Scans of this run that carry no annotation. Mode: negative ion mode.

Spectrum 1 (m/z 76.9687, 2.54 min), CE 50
peakList <- data.frame(MZ = c(59.9661, 76.9688),
  RelativeIntensity = c(4, 100))

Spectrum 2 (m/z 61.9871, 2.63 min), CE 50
peakList <- data.frame(MZ = c(61.9871, 61.9952),
  RelativeIntensity = c(100, 20))

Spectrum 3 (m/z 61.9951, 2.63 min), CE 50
peakList <- data.frame(MZ = c(61.9871, 61.9952),
  RelativeIntensity = c(100, 19))

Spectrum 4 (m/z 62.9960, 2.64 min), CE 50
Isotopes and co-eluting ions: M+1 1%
peakList <- data.frame(MZ = c(62.9961),
  RelativeIntensity = c(100))

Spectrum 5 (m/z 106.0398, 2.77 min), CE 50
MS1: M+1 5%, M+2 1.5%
peakList <- data.frame(MZ = c(53.9455, 63.0065, 64.0180, 65.0133, 106.0399),
  RelativeIntensity = c(1, 1, 18, 18, 100))

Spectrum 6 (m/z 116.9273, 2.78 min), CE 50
peakList <- data.frame(MZ = c(99.9246, 116.9274),
  RelativeIntensity = c(43, 100))

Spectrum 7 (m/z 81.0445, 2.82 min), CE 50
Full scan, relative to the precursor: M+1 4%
peakList <- data.frame(MZ = c(64.0181, 65.0133, 81.0446),
  RelativeIntensity = c(9, 36, 100))

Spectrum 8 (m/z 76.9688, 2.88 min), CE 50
peakList <- data.frame(MZ = c(59.9661, 76.9688),
  RelativeIntensity = c(4, 100))

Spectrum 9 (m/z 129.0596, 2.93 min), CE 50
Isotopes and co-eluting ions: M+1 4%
peakList <- data.frame(MZ = c(62.0840, 62.8754, 67.4059, 72.1081, 73.3845, 87.1287, 108.4637, 123.9646, 129.0595),
  RelativeIntensity = c(13, 12, 12, 13, 15, 12, 13, 16, 100))

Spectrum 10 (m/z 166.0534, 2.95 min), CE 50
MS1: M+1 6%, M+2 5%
peakList <- data.frame(MZ = c(79.9561, 80.9639, 166.0535),
  RelativeIntensity = c(100, 5, 34))

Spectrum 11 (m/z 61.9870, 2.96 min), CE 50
peakList <- data.frame(MZ = c(61.9872, 61.9952),
  RelativeIntensity = c(100, 20))

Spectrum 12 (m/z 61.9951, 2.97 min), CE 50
peakList <- data.frame(MZ = c(61.9872, 61.9952),
  RelativeIntensity = c(100, 19))

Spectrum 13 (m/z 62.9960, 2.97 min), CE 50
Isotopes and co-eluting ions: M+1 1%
peakList <- data.frame(MZ = c(62.9961),
  RelativeIntensity = c(100))

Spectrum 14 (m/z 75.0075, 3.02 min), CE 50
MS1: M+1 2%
peakList <- data.frame(MZ = c(59.9661, 60.3277, 65.4514, 65.6791, 66.3460, 69.0999, 75.0075),
  RelativeIntensity = c(32, 17, 14, 16, 14, 14, 100))

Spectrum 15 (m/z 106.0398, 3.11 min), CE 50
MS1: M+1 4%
peakList <- data.frame(MZ = c(54.9235, 64.0181, 65.0133, 106.0399),
  RelativeIntensity = c(1, 18, 24, 100))

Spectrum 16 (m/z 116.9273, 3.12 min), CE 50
peakList <- data.frame(MZ = c(99.9246, 116.9274),
  RelativeIntensity = c(45, 100))

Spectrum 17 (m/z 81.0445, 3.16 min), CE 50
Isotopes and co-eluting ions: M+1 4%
peakList <- data.frame(MZ = c(64.0181, 65.0133, 81.0446),
  RelativeIntensity = c(10, 35, 100))

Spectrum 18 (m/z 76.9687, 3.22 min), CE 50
peakList <- data.frame(MZ = c(59.9661, 76.9688),
  RelativeIntensity = c(4, 100))

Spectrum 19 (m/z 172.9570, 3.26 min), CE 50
peakList <- data.frame(MZ = c(76.9688, 154.9465),
  RelativeIntensity = c(7, 100))

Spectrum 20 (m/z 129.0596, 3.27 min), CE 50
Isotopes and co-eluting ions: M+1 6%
peakList <- data.frame(MZ = c(55.0409, 64.9983, 65.0965, 77.8950, 120.8913, 129.0596),
  RelativeIntensity = c(8, 7, 8, 8, 9, 100))

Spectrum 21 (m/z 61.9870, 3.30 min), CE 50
peakList <- data.frame(MZ = c(61.9871, 61.9952),
  RelativeIntensity = c(100, 19))

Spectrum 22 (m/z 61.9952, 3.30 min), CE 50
peakList <- data.frame(MZ = c(61.9871, 61.9952),
  RelativeIntensity = c(100, 20))

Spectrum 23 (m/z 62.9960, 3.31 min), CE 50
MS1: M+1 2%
peakList <- data.frame(MZ = c(60.9920, 62.9961),
  RelativeIntensity = c(1, 100))

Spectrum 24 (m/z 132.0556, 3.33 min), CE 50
peakList <- data.frame(MZ = c(64.0181, 65.0133, 67.0289, 81.0446, 90.0336, 91.0290, 105.0447, 105.9839, 114.1486, 123.9218, 132.0557),
  RelativeIntensity = c(16, 13, 100, 30, 10, 86, 27, 8, 9, 10, 35))

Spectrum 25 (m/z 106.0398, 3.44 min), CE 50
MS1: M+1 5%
peakList <- data.frame(MZ = c(62.9669, 64.0180, 65.0133, 97.9406, 106.0399),
  RelativeIntensity = c(3, 18, 22, 3, 100))

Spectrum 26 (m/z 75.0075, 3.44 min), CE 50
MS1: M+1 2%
peakList <- data.frame(MZ = c(50.3488, 55.7953, 59.9661, 62.7519, 63.5992, 72.2112, 75.0075),
  RelativeIntensity = c(14, 16, 34, 18, 16, 16, 100))

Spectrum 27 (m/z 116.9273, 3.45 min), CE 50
peakList <- data.frame(MZ = c(99.9246, 116.9274),
  RelativeIntensity = c(45, 100))

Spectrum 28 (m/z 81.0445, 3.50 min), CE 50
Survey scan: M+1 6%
peakList <- data.frame(MZ = c(62.9362, 64.0180, 65.0133, 81.0446),
  RelativeIntensity = c(2, 8, 34, 100))

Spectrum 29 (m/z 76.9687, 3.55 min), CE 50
peakList <- data.frame(MZ = c(59.9661, 76.9688),
  RelativeIntensity = c(4, 100))

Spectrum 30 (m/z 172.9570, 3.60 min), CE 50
peakList <- data.frame(MZ = c(76.9688, 154.9465),
  RelativeIntensity = c(8, 100))

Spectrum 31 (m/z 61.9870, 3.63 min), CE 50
peakList <- data.frame(MZ = c(61.9871, 61.9952),
  RelativeIntensity = c(100, 20))

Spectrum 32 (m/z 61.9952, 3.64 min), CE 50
peakList <- data.frame(MZ = c(61.9872, 61.9952),
  RelativeIntensity = c(100, 20))

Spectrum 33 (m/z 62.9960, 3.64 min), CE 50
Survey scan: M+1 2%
peakList <- data.frame(MZ = c(57.0042, 60.0019, 60.0469, 62.9962),
  RelativeIntensity = c(1, 1, 1, 100))

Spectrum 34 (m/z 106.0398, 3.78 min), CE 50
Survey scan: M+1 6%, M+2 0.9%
peakList <- data.frame(MZ = c(51.0126, 63.0652, 64.0180, 65.0133, 74.9974, 79.0289, 93.0590, 106.0399),
  RelativeIntensity = c(1, 1, 19, 23, 2, 1, 1, 100))

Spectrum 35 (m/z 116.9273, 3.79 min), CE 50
peakList <- data.frame(MZ = c(99.9246, 116.9274),
  RelativeIntensity = c(44, 100))

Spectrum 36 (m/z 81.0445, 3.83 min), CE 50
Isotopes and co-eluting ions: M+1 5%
peakList <- data.frame(MZ = c(64.0180, 65.0133, 81.0446),
  RelativeIntensity = c(9, 33, 100))

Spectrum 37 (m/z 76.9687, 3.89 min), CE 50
peakList <- data.frame(MZ = c(59.9661, 76.9688),
  RelativeIntensity = c(4, 100))

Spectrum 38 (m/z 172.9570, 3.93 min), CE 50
peakList <- data.frame(MZ = c(76.9688, 154.9464, 172.9572),
  RelativeIntensity = c(7, 100, 4))

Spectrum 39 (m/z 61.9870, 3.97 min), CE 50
peakList <- data.frame(MZ = c(61.9871, 61.9952),
  RelativeIntensity = c(100, 19))

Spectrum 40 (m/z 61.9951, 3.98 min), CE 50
peakList <- data.frame(MZ = c(61.9871, 61.9951),
  RelativeIntensity = c(100, 18))

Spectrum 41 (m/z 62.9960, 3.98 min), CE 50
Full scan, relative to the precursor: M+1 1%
peakList <- data.frame(MZ = c(59.9767, 62.9961),
  RelativeIntensity = c(1, 100))

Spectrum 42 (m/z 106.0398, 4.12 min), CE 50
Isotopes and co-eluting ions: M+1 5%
peakList <- data.frame(MZ = c(62.9701, 64.0181, 65.0133, 106.0399),
  RelativeIntensity = c(1, 15, 24, 100))

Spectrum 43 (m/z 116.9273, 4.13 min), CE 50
peakList <- data.frame(MZ = c(99.9246, 116.9274),
  RelativeIntensity = c(44, 100))

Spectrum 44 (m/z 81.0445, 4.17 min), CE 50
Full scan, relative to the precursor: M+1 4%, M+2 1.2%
peakList <- data.frame(MZ = c(64.0180, 65.0133, 81.0446),
  RelativeIntensity = c(8, 37, 100))

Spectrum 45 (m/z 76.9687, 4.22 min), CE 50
peakList <- data.frame(MZ = c(59.9661, 76.9688),
  RelativeIntensity = c(4, 100))

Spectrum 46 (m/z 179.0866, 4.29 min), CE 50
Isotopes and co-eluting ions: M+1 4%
peakList <- data.frame(MZ = c(59.9070, 71.9679, 123.9765, 135.0965, 169.9194),
  RelativeIntensity = c(50, 53, 47, 100, 52))

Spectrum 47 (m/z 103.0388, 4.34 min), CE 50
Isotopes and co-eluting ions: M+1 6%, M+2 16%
peakList <- data.frame(MZ = c(59.0126, 65.6380, 96.2845, 103.0388),
  RelativeIntensity = c(100, 4, 5, 12))

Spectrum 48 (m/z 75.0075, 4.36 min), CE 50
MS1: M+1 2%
peakList <- data.frame(MZ = c(51.6926, 54.5321, 54.7400, 59.9661, 62.8473, 65.5685, 66.5620, 75.0076),
  RelativeIntensity = c(22, 19, 20, 53, 26, 23, 22, 100))

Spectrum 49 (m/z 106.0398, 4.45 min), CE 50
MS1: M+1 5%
peakList <- data.frame(MZ = c(62.9535, 64.0181, 65.0133, 66.9039, 67.0749, 79.0289, 106.0399),
  RelativeIntensity = c(1, 19, 22, 1, 1, 1, 100))

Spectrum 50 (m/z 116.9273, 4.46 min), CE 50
peakList <- data.frame(MZ = c(99.9246, 116.9274),
  RelativeIntensity = c(43, 100))

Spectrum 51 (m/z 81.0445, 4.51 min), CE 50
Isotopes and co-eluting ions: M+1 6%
peakList <- data.frame(MZ = c(64.0181, 65.0133, 81.0446),
  RelativeIntensity = c(9, 37, 100))

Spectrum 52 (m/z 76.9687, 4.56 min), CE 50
peakList <- data.frame(MZ = c(59.9661, 76.9688),
  RelativeIntensity = c(4, 100))

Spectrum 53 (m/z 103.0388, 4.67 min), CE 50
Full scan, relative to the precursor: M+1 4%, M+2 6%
peakList <- data.frame(MZ = c(59.0126, 103.0389),
  RelativeIntensity = c(100, 7))

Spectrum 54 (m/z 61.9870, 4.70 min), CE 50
peakList <- data.frame(MZ = c(61.9871),
  RelativeIntensity = c(100))

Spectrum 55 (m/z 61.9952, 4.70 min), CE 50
peakList <- data.frame(MZ = c(61.9871),
  RelativeIntensity = c(100))

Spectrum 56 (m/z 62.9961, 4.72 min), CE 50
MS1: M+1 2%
peakList <- data.frame(MZ = c(57.9796, 62.9961),
  RelativeIntensity = c(1, 100))

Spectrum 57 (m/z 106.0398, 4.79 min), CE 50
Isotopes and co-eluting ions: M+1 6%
peakList <- data.frame(MZ = c(62.9704, 64.0181, 65.0133, 74.9413, 106.0399),
  RelativeIntensity = c(2, 19, 21, 1, 100))

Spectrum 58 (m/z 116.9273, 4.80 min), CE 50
peakList <- data.frame(MZ = c(99.9246, 116.9274),
  RelativeIntensity = c(46, 100))

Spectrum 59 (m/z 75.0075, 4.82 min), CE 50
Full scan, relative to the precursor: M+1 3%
peakList <- data.frame(MZ = c(51.4938, 55.6746, 56.0159, 59.9660, 62.7599, 62.8236, 62.8621, 64.5185, 65.5039, 65.5069, 65.5426, 65.5570, 65.5780, 75.0075),
  RelativeIntensity = c(16, 17, 17, 28, 16, 22, 18, 17, 15, 18, 18, 16, 16, 100))

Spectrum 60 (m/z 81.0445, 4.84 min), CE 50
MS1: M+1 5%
peakList <- data.frame(MZ = c(64.0181, 65.0133, 81.0446),
  RelativeIntensity = c(8, 32, 100))

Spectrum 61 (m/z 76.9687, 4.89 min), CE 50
peakList <- data.frame(MZ = c(59.9661, 76.9688),
  RelativeIntensity = c(4, 100))

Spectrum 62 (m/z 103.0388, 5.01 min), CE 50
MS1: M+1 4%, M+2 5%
peakList <- data.frame(MZ = c(59.0126, 103.0388),
  RelativeIntensity = c(100, 11))

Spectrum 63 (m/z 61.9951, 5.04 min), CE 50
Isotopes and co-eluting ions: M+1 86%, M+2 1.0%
peakList <- data.frame(MZ = c(61.9871, 61.9952),
  RelativeIntensity = c(100, 19))

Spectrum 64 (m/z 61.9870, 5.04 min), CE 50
peakList <- data.frame(MZ = c(61.9871, 61.9952),
  RelativeIntensity = c(100, 20))

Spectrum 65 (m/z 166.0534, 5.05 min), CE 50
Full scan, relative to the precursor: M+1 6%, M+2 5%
peakList <- data.frame(MZ = c(79.9561, 80.9640, 166.0536),
  RelativeIntensity = c(100, 5, 32))

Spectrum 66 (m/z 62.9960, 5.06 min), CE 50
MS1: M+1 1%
peakList <- data.frame(MZ = c(57.0678, 62.9961),
  RelativeIntensity = c(1, 100))

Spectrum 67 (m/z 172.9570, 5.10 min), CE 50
peakList <- data.frame(MZ = c(76.9688, 154.9464, 172.9572),
  RelativeIntensity = c(8, 100, 5))

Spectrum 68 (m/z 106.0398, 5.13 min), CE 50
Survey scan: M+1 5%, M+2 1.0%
peakList <- data.frame(MZ = c(58.9458, 58.9507, 62.8909, 62.9751, 64.0181, 65.0132, 106.0399),
  RelativeIntensity = c(2, 2, 2, 2, 16, 20, 100))

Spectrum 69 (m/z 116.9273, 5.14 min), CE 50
peakList <- data.frame(MZ = c(99.9246, 116.9274),
  RelativeIntensity = c(45, 100))

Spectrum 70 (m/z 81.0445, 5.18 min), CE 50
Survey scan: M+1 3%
peakList <- data.frame(MZ = c(64.0180, 65.0133, 81.0446),
  RelativeIntensity = c(10, 37, 100))

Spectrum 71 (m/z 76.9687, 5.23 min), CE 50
peakList <- data.frame(MZ = c(59.9661, 76.9688),
  RelativeIntensity = c(4, 100))

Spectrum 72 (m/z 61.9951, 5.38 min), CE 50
peakList <- data.frame(MZ = c(61.9871, 61.9952),
  RelativeIntensity = c(100, 20))

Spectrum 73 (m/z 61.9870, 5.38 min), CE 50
peakList <- data.frame(MZ = c(61.9871, 61.9952),
  RelativeIntensity = c(100, 20))

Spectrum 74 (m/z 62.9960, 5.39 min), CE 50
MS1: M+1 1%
peakList <- data.frame(MZ = c(53.9611, 56.0868, 62.9961),
  RelativeIntensity = c(1, 1, 100))

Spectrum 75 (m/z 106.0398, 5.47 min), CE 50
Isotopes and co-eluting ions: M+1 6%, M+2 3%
peakList <- data.frame(MZ = c(63.0961, 64.0181, 65.0133, 68.8857, 74.9398, 106.0400),
  RelativeIntensity = c(3, 18, 25, 3, 2, 100))

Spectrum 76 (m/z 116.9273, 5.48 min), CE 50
peakList <- data.frame(MZ = c(99.9246, 116.9274),
  RelativeIntensity = c(44, 100))

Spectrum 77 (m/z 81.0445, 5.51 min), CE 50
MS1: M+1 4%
peakList <- data.frame(MZ = c(64.0181, 65.0133, 81.0446),
  RelativeIntensity = c(9, 31, 100))

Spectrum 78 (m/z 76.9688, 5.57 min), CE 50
peakList <- data.frame(MZ = c(59.9661, 76.9688),
  RelativeIntensity = c(4, 100))

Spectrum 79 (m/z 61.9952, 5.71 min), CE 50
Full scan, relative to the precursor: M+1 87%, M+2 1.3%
peakList <- data.frame(MZ = c(61.9872, 61.9952),
  RelativeIntensity = c(100, 20))

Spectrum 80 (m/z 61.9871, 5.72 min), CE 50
peakList <- data.frame(MZ = c(61.9871, 61.9952),
  RelativeIntensity = c(100, 21))

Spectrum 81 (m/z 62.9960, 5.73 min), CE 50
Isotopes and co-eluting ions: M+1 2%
peakList <- data.frame(MZ = c(62.9962),
  RelativeIntensity = c(100))

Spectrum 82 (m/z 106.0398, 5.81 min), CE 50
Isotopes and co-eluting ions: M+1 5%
peakList <- data.frame(MZ = c(64.0181, 65.0133, 106.0399),
  RelativeIntensity = c(19, 24, 100))

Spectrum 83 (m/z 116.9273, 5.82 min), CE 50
peakList <- data.frame(MZ = c(99.9246, 116.9274),
  RelativeIntensity = c(44, 100))

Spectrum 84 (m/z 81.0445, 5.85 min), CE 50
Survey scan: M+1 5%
peakList <- data.frame(MZ = c(64.0181, 65.0133, 81.0446),
  RelativeIntensity = c(7, 32, 100))

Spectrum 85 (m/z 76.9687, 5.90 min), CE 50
peakList <- data.frame(MZ = c(59.9661, 76.9688),
  RelativeIntensity = c(4, 100))

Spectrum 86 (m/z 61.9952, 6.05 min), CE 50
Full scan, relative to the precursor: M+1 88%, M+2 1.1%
peakList <- data.frame(MZ = c(61.9872, 61.9952),
  RelativeIntensity = c(100, 17))

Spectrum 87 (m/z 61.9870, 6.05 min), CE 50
peakList <- data.frame(MZ = c(61.9871, 61.9952),
  RelativeIntensity = c(100, 17))

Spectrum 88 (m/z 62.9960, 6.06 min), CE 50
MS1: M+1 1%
peakList <- data.frame(MZ = c(62.9225, 62.9961),
  RelativeIntensity = c(1, 100))

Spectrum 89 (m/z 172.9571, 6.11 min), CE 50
peakList <- data.frame(MZ = c(76.9688, 154.9464, 172.9572),
  RelativeIntensity = c(8, 100, 4))

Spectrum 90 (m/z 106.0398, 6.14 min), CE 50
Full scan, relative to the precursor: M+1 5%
peakList <- data.frame(MZ = c(55.9005, 57.9424, 64.0181, 65.0133, 74.9848, 97.1341, 106.0399),
  RelativeIntensity = c(2, 2, 17, 23, 2, 2, 100))

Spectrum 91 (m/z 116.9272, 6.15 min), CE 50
peakList <- data.frame(MZ = c(99.9246, 116.9274),
  RelativeIntensity = c(43, 100))

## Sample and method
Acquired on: Q Exactive
Preparation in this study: Cells on glass fiber filters extracted with 40:40:20 methanol:acetonitrile:water with 0.01% formic acid, dried, reconstituted in water; HILIC (SeQuant ZIC-pHILIC) LC-MS on Q Exactive HF-X, polarity switching, 60-900 m/z.
Run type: pooled QC
Method: HILIC negative mode
Sample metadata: material: Bacterial cells; chromatography: HILIC; SeQuant ZIC- pHILIC (150 x 2.1mm,5um)
Title: Homarine catabolism: Ruegeria pomeroyi DSS-3 comparative metabolomics under homarine and glucose supported growth
Accession: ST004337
